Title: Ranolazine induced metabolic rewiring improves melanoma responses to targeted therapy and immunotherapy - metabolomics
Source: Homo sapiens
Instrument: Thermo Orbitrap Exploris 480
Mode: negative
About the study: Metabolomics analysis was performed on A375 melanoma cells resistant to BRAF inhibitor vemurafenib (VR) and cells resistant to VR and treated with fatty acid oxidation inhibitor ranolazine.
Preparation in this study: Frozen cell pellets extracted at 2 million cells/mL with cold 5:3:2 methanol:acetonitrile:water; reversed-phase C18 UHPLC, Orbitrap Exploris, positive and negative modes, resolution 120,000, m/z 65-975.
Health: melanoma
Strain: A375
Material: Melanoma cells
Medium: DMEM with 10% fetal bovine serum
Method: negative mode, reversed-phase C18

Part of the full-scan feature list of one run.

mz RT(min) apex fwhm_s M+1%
846.431 3.05 5.1e4 4 -
271.228 3.05 4.9e4 4 -
683.417 3.05 6.1e5 3 50
686.391 3.05 2.4e5 4 48
239.060 3.05 7.1e4 4 -
860.538 3.05 6.9e4 3 -
273.134 3.05 5.3e4 15 -
221.121 3.06 3.6e5 18 -
357.280 3.06 3.2e5 2 20
659.372 3.06 5.3e5 4 36
269.212 3.06 4.9e4 5 -
443.211 3.06 1.3e5 3 -
491.359 3.07 1.1e5 2 -
125.900 3.07 6.0e4 5 -
598.370 3.07 5.2e4 3 -
127.040 3.07 4.9e4 4 -
599.526 3.07 4.0e5 2 35
467.314 3.07 9.6e4 2 -
142.020 3.07 6.5e4 15 -
586.514 3.08 6.1e5 2 9
395.151 3.08 1.1e5 4 -
315.189 3.08 1.0e5 3 -
215.051 3.08 1.0e5 9 -
809.519 3.08 9.3e4 6 -
242.176 3.08 9.3e4 5 -
880.639 3.08 8.2e4 4 -
65.170 3.08 7.0e4 1 -
807.603 3.08 6.9e4 4 -
562.440 3.08 6.8e4 4 -
808.605 3.08 6.2e4 2 -
661.526 3.08 5.6e4 2 -
404.328 3.08 5.4e4 2 -
629.368 3.08 5.2e4 2 -
790.595 3.08 4.9e4 3 -
317.251 3.08 6.9e4 4 -
367.272 3.08 5.1e4 3 -
65.057 3.09 7.6e4 3 -
301.238 3.09 5.9e5 2 22
729.626 3.09 5.6e5 3 46
323.220 3.09 4.1e5 4 -
